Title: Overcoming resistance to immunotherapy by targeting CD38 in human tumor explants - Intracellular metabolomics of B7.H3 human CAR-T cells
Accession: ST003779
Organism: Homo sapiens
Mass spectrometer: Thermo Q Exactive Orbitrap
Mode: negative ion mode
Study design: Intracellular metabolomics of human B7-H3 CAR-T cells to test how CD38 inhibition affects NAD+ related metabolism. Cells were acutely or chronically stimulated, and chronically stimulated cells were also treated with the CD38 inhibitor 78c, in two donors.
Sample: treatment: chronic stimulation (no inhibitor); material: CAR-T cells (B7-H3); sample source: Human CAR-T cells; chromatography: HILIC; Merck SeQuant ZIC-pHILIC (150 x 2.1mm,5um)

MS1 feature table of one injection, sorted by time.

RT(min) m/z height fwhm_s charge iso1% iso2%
14.03 156.077 1.7e5 20 - - -
14.03 156.944 1.5e5 257 - - -
14.05 174.954 5.3e5 252 - - -
14.05 178.059 3.5e5 20 - - -
14.05 155.947 2.4e5 247 - - -
14.07 195.086 1.0e6 20 - - -
14.07 208.934 5.6e5 232 - - -
14.07 333.046 4.3e5 60 1 18 -
14.09 231.014 1.1e6 12 1 8 -
14.09 369.198 4.0e5 12 1 14 -
14.09 379.206 3.6e5 13 - - -
14.09 233.924 2.6e5 251 - - -
14.09 235.953 1.5e5 20 - - -
14.09 187.071 1.4e5 19 - - -
14.11 138.093 6.3e5 18 - - -
14.11 289.020 4.5e5 18 1 13 -
14.11 313.930 1.5e5 21 - - -
14.13 173.957 7.6e5 256 - - -
14.13 182.109 2.2e5 19 - - -
14.15 205.094 5.1e5 19 - - -
14.15 235.078 3.6e5 22 - - -
14.15 245.086 2.0e5 18 - - -
14.20 94.993 2.9e5 21 - - -
14.34 259.009 5.3e5 14 1 11 -
14.36 273.025 2.6e5 19 - - -
14.36 187.024 1.7e5 15 - - -
14.40 358.041 2.5e5 13 1 17 -
14.40 297.917 1.7e5 291 - - -
14.46 173.009 5.1e5 83 1 7 -
14.52 387.020 2.3e5 18 - - -
14.58 94.993 3.2e5 24 - - -
14.60 379.051 2.3e5 62 1 17 -
14.60 280.902 2.3e5 289 - - -
14.60 380.862 1.5e5 171 - - -
14.62 196.976 2.6e5 14 - - -
14.68 196.910 1.7e5 58 - - -
14.74 94.993 3.7e5 8 - - -
14.76 258.920 1.1e6 289 - - -
14.76 192.911 6.9e5 44 - - -
14.76 196.903 6.0e5 43 - - -
14.76 298.913 5.8e5 305 - - -
14.76 96.977 5.6e5 13 - - -
14.76 276.931 5.1e5 301 - - -
14.76 117.928 2.0e5 32 - - -
14.78 350.860 1.4e6 55 1 25 14
14.78 273.882 1.3e6 54 - - -
14.78 274.880 5.2e5 60 - - -
14.78 270.888 3.1e5 33 - - -
14.78 428.837 3.0e5 75 1 37 -
14.78 271.009 2.5e5 15 - - -
14.80 94.993 3.4e5 7 - - -
14.84 299.004 3.9e5 19 1 14 -
14.86 149.009 7.7e5 13 1 6 -
14.90 227.019 1.9e5 12 - - -
14.92 118.998 2.0e5 13 - - -
14.94 94.993 3.3e5 7 - - -
14.96 398.873 1.5e5 190 - - -
15.00 194.939 2.6e5 312 - - -
15.02 112.937 7.3e5 12 - - -
15.08 135.945 6.4e5 50 - - -
15.08 320.895 3.9e5 312 - - -
15.10 358.880 2.7e5 161 - - -
15.13 257.030 1.9e5 12 - - -
15.15 331.030 1.9e5 16 - - -
15.19 94.993 4.0e5 16 - - -
15.19 220.936 2.9e5 313 - - -
15.19 299.062 2.3e5 21 - - -
15.29 310.901 6.5e5 188 - - -
15.29 370.868 2.7e5 162 - - -
15.31 96.969 5.9e5 167 - - -
15.31 474.842 4.1e5 117 1 36 -
15.31 396.865 3.8e5 113 - - -
15.31 242.961 2.9e5 332 - - -
15.31 335.902 2.4e5 258 - - -
15.39 170.997 3.5e5 226 - - -
15.39 282.855 1.8e5 19 - - -
15.41 336.898 9.2e5 254 - - -
15.41 414.875 3.2e5 117 - - -
15.41 158.925 1.8e5 18 - - -
15.41 338.895 1.5e5 139 - - -
15.41 388.891 1.4e5 124 1 27 -
15.43 484.879 6.5e5 137 - - -
15.43 260.873 3.7e5 18 - - -
15.43 137.940 3.3e5 141 - - -
15.43 562.857 2.6e5 112 - - -
15.45 318.858 1.6e5 14 - - -
15.47 95.980 7.7e5 43 - - -
15.49 169.098 1.7e5 323 - - -
15.51 406.902 1.5e6 149 - - -
15.51 94.993 4.2e5 20 - - -
15.53 408.898 2.0e5 126 - - -
15.57 407.901 3.2e5 144 - - -
15.59 135.945 8.1e5 39 - - -
15.61 337.898 2.1e5 251 - - -
15.67 95.980 7.6e5 10 - - -
15.75 485.878 1.9e5 130 - - -
15.87 135.945 7.2e5 10 - - -
15.89 95.980 7.5e5 14 - - -
15.89 94.993 4.4e5 11 - - -
16.01 94.993 4.8e5 5 - - -
16.05 292.891 5.5e5 205 - - -
16.05 210.931 2.6e5 210 - - -
16.07 95.980 7.5e5 7 - - -
16.07 96.977 5.4e5 53 - - -
16.11 467.140 3.0e5 185 - - -
16.13 411.089 3.0e5 188 1 21 -
16.19 237.124 7.4e5 314 - - -
16.21 94.993 4.5e5 12 - - -
16.25 95.980 8.1e5 38 - - -
16.25 135.945 7.2e5 11 - - -
16.27 328.925 6.2e5 223 - - -
16.31 100.985 9.1e5 14 - - -
16.31 94.993 5.1e5 6 - - -
16.31 392.863 1.5e5 181 - - -
16.45 135.945 7.2e5 13 - - -
16.45 96.977 5.2e5 7 - - -
16.45 94.993 4.9e5 8 - - -
16.45 250.947 4.3e5 205 - - -
16.53 94.993 5.1e5 5 - - -
16.55 314.885 2.8e5 194 - - -
16.55 336.868 1.4e5 196 - - -
16.57 100.985 9.2e5 13 - - -
16.67 94.993 5.1e5 12 - - -
16.79 96.977 4.8e5 35 - - -
16.83 100.985 1.2e6 16 - - -
17.01 286.911 2.6e5 216 - - -
17.01 360.888 1.6e5 140 - - -
17.05 239.140 1.6e5 260 - - -
17.07 95.980 7.3e5 14 - - -
17.07 94.993 5.9e5 13 - - -
17.07 254.918 2.6e5 148 - - -
17.07 354.878 2.1e5 91 - - -
17.07 376.860 2.0e5 54 - - -
17.11 154.959 2.6e5 183 - - -
17.15 94.993 5.8e5 10 - - -
17.23 95.980 6.4e5 12 - - -
17.29 313.930 2.4e5 37 - - -
17.31 172.970 4.1e5 203 - - -
17.39 94.993 6.0e5 13 - - -
17.39 116.959 1.9e5 336 - - -
17.41 244.905 4.4e5 71 - - -
17.43 310.877 3.5e5 50 - - -
17.43 178.934 1.9e5 85 - - -
17.43 281.150 1.5e5 252 - - -
17.47 350.869 3.7e5 30 - - -
17.49 194.952 1.8e5 49 - - -
17.53 163.072 4.2e5 16 - - -
17.53 434.855 1.5e5 9 - - -
17.55 640.780 1.6e5 7 - - -
17.55 726.748 1.5e5 7 - - -
17.55 620.784 1.4e5 6 - - -
17.57 746.747 2.3e5 8 - - -
17.57 693.764 2.2e5 7 - - -
17.57 118.009 1.6e5 171 - - -
17.59 100.989 1.5e5 7 - - -
17.63 204.913 4.4e5 17 - - -
17.63 944.358 2.3e5 3 - - -
17.63 84.990 1.5e5 5 - - -
17.64 122.962 2.5e5 7 - - -
17.68 294.919 8.2e5 8 - - -
17.70 123.971 8.8e5 29 - - -
17.70 82.974 7.6e5 6 - - -
17.72 384.875 8.2e5 24 - - -
17.72 185.975 4.3e5 25 - - -
17.72 355.872 4.0e5 8 - - -
17.72 100.989 3.4e5 9 - - -
17.74 270.941 1.3e6 18 - - -
17.74 91.022 6.5e5 483 - - -
17.74 354.891 6.1e5 17 - - -
17.74 187.959 4.1e5 15 - - -
17.74 478.856 3.3e5 8 - - -
17.76 400.889 1.2e6 17 - - -
17.76 944.023 1.1e6 21 - - -
17.76 527.328 1.1e6 16 - - -
17.76 237.931 8.5e5 22 - - -
17.76 352.861 6.4e5 21 - - -
17.76 188.930 4.3e5 9 - - -
17.76 165.973 3.7e5 21 - - -
17.76 222.926 2.8e5 8 - - -
17.78 294.919 1.3e6 8 - - -
17.78 204.970 1.2e6 22 - - -
17.78 343.896 1.1e6 17 - - -
17.78 648.117 1.1e6 6 - - -
17.78 548.827 1.0e6 19 - - -
17.78 580.812 9.9e5 19 - - -
17.78 310.934 8.3e5 24 - - -
17.78 228.946 8.0e5 25 - - -
17.78 286.890 6.4e5 10 - - -
17.78 931.025 6.0e5 8 - - -
17.78 416.841 4.5e5 11 - - -
17.78 150.962 3.6e5 23 - - -
17.78 83.725 3.3e5 23 - - -
17.80 760.755 1.4e6 18 - - -
17.80 845.226 1.4e6 17 2 89 -
17.80 256.926 1.3e6 26 - - -
17.80 866.720 1.3e6 17 - - -
17.80 931.191 1.3e6 11 - - -
17.80 860.384 1.3e6 10 - - -
17.80 898.207 1.2e6 10 - - -
17.80 156.955 1.2e6 19 - - -
17.80 790.074 1.0e6 14 - - -
17.80 190.943 1.0e6 25 - - -
17.80 803.071 9.2e5 11 - - -
17.80 984.175 8.6e5 11 - - -
17.80 454.351 8.2e5 21 - - -
17.80 825.060 7.7e5 18 - - -
17.80 655.289 7.2e5 11 - - -
17.80 73.978 6.1e5 17 - - -
17.80 180.926 5.9e5 24 - - -
17.80 614.301 5.6e5 10 - - -
17.80 186.972 5.4e5 25 - - -
17.80 76.200 5.4e5 19 - - -
17.80 966.348 5.3e5 11 - - -
17.80 168.961 5.3e5 17 - - -
17.80 392.854 5.1e5 18 - - -
17.80 228.838 4.4e5 21 - - -
17.80 100.218 4.1e5 19 - - -
17.80 386.880 3.5e5 14 - - -
17.80 87.974 3.0e5 17 - - -
17.80 97.526 2.6e5 8 - - -
17.82 389.876 1.0e6 18 - - -
17.82 692.783 1.0e6 14 - - -
17.82 91.637 8.6e5 21 - - -
17.82 873.714 8.3e5 14 3 98 -
17.82 661.449 7.8e5 11 - - -
17.82 79.863 6.6e5 17 - - -
17.82 254.927 5.7e5 22 - - -
17.82 103.411 5.5e5 22 - - -
17.82 417.861 4.6e5 16 - - -
17.82 972.684 4.6e5 17 - - -
17.82 211.952 4.4e5 22 - - -
17.82 708.272 4.3e5 8 - - -
17.82 85.752 4.3e5 17 - - -
17.82 85.751 4.3e5 18 - - -
17.82 704.107 4.2e5 7 - - -
17.82 205.965 3.4e5 21 - - -
17.82 93.860 2.4e5 10 - - -
17.84 860.717 9.1e5 15 - - -
17.84 719.096 9.0e5 16 3 88 -
17.84 768.083 8.5e5 14 - - -
17.84 76.198 4.6e5 19 - - -
17.84 373.884 4.5e5 26 - - -
17.84 82.085 4.3e5 21 - - -
17.84 271.937 3.7e5 9 - - -
17.84 482.870 3.5e5 22 - - -
17.85 732.427 1.4e6 16 - - -
17.85 378.885 1.2e6 23 - - -
17.85 362.890 1.1e6 21 - - -
17.85 895.703 1.1e6 9 - - -
17.85 683.776 9.8e5 13 3 66 -
17.85 167.960 9.0e5 32 - - -
17.85 91.639 8.7e5 19 - - -
17.85 601.804 8.1e5 16 - - -
17.85 402.371 7.8e5 8 - - -
17.85 468.854 7.5e5 18 - - -
17.85 376.906 7.4e5 19 - - -
17.85 838.394 7.4e5 21 3 94 -
17.85 402.883 6.6e5 24 - - -
17.85 909.035 6.0e5 22 3 125 -
17.85 746.754 6.0e5 5 - - -
17.85 586.816 5.5e5 16 - - -
17.85 70.312 5.4e5 18 - - -
17.85 103.413 5.1e5 23 - - -
17.85 70.311 5.1e5 17 - - -
17.85 82.087 4.6e5 18 - - -
17.85 180.970 4.3e5 23 - - -
17.85 87.972 3.8e5 17 - - -
17.87 966.012 1.4e6 11 - - -
17.87 813.736 1.3e6 13 - - -
17.87 789.740 1.3e6 14 - - -
17.87 335.397 1.2e6 15 - - -
17.87 749.763 1.1e6 13 - - -
17.87 303.908 1.1e6 23 - - -
17.87 951.190 9.8e5 18 2 57 -
17.87 754.419 9.0e5 14 3 96 -
17.87 416.898 8.7e5 14 - - -
17.87 896.038 8.3e5 17 - - -
17.87 315.401 7.6e5 22 - - -
17.87 100.001 7.5e5 15 - - -
17.87 919.699 6.8e5 11 - - -
17.87 387.878 6.6e5 15 - - -
17.87 780.760 6.4e5 14 - - -
17.87 124.971 6.4e5 26 - - -
17.87 817.399 6.0e5 28 - - -
17.87 917.701 4.9e5 19 - - -
17.87 183.983 4.7e5 18 - - -
17.87 773.250 4.4e5 10 - - -
17.87 378.902 4.2e5 13 - - -
17.87 331.893 4.1e5 21 - - -
17.89 171.960 1.2e6 23 - - -
17.89 767.751 9.3e5 21 - - -
17.89 323.904 8.8e5 9 - - -
17.89 825.395 8.8e5 14 - - -
17.89 855.727 7.2e5 13 - - -
17.89 246.897 5.7e5 25 - - -
17.89 73.977 4.3e5 21 - - -
17.89 782.080 4.1e5 6 - - -
17.89 769.773 4.0e5 6 - - -
17.91 707.771 1.4e6 19 - - -
17.91 294.920 1.4e6 9 - - -
17.91 590.813 7.8e5 21 - - -
17.91 162.904 5.7e5 25 - - -
17.91 100.989 4.0e5 16 - - -
17.91 162.936 3.6e5 30 - - -
17.91 91.740 3.4e5 24 - - -
17.93 296.918 1.2e6 23 - - -
17.93 449.860 3.1e5 9 - - -
17.95 82.975 9.6e5 19 - - -
17.95 356.903 8.6e5 25 - - -
17.95 162.970 8.5e5 6 - - -
17.95 372.893 4.8e5 33 - - -
17.95 351.889 3.0e5 11 - - -
17.95 242.944 3.0e5 13 - - -
17.97 228.970 3.0e5 9 - - -
17.97 228.894 2.7e5 10 - - -
17.99 420.863 6.6e5 23 - - -
17.99 386.880 3.6e5 13 - - -
17.99 478.856 3.3e5 10 - - -
17.99 73.727 1.8e5 8 - - -
18.01 306.921 4.5e5 37 - - -
18.01 163.016 4.2e5 9 - - -
18.01 162.982 3.0e5 9 - - -
18.01 187.959 2.4e5 7 - - -
18.03 145.979 2.1e5 10 - - -
18.03 540.818 1.9e5 7 - - -
18.05 294.920 8.8e5 9 - - -
18.05 141.981 3.2e5 6 - - -
18.05 163.112 2.6e5 38 - - -
18.06 98.024 2.1e5 9 - - -
18.06 146.979 1.8e5 5 - - -
18.08 200.957 4.1e5 46 - - -
18.08 100.989 3.8e5 5 - - -
18.10 266.928 4.9e5 41 - - -
18.10 832.712 4.0e5 9 - - -
18.10 830.051 3.4e5 7 - - -
18.10 188.930 2.3e5 9 - - -
18.12 746.745 8.0e5 10 1 17 -
18.12 587.796 4.0e5 12 - - -
18.12 794.730 2.8e5 8 - - -
18.12 688.765 2.5e5 6 - - -
18.12 240.949 1.8e5 12 - - -
18.14 562.798 1.3e6 10 1 10 9
18.14 640.780 1.1e6 9 1 24 -
18.14 946.667 6.2e5 9 1 26 -
18.14 799.728 5.6e5 8 - - -
18.14 852.712 4.4e5 7 - - -
18.14 865.374 3.8e5 8 - - -
18.14 342.882 3.4e5 13 - - -
18.14 759.408 3.3e5 7 - - -
18.14 938.678 3.2e5 8 - - -
18.14 409.356 3.1e5 8 - - -
18.14 122.963 2.9e5 7 - - -
18.14 905.693 2.8e5 8 - - -
18.14 724.086 2.6e5 7 - - -
18.14 458.831 2.4e5 9 - - -
18.14 668.763 2.3e5 10 - - -
18.14 376.370 2.2e5 8 - - -
18.14 621.286 2.1e5 7 2 85 -
18.14 674.269 2.0e5 7 2 98 -
18.14 727.251 2.0e5 6 2 80 -
18.14 180.957 1.9e5 15 - - -
18.14 302.890 1.9e5 9 - - -
18.16 673.767 9.5e5 10 - - -
18.16 726.749 9.1e5 8 1 17 -
18.16 693.763 8.0e5 9 - - -
18.16 567.801 6.4e5 9 - - -
18.16 779.732 6.2e5 9 1 28 -
18.16 461.836 3.7e5 12 - - -
18.16 958.676 2.2e5 6 - - -
18.16 737.418 1.9e5 7 - - -
18.16 534.813 1.6e5 6 - - -
18.18 628.771 1.5e6 10 1 10 -
18.18 840.702 9.6e5 9 1 16 -
18.18 734.735 8.6e5 8 1 15 -
18.18 620.784 7.3e5 10 1 24 -
18.18 701.750 5.3e5 6 - - -
18.18 500.823 3.6e5 15 - - -
18.18 328.887 3.1e5 13 - - -
18.18 893.682 2.6e5 5 - - -
18.18 807.715 2.5e5 7 - - -
18.18 729.411 2.0e5 5 - - -
18.20 648.766 6.4e5 6 1 30 -
18.20 681.754 4.9e5 9 1 33 -
18.20 787.718 3.7e5 6 - - -
18.20 754.733 3.5e5 7 - - -
18.20 575.788 3.1e5 9 - - -
18.20 742.722 3.0e5 7 - - -
18.20 469.823 2.8e5 7 - - -
18.20 595.784 2.4e5 8 - - -
18.20 962.640 2.3e5 9 - - -
18.20 134.985 1.7e5 25 - - -
18.22 284.897 1.0e6 12 - - -
18.22 288.895 4.7e5 13 - - -
18.22 750.712 4.6e5 8 - - -
18.22 383.855 4.0e5 10 1 23 -
18.22 656.753 3.7e5 8 1 32 -
18.22 709.736 2.6e5 7 - - -
18.22 762.720 2.6e5 7 - - -
18.22 603.770 2.5e5 8 - - -
18.22 583.774 2.4e5 7 - - -
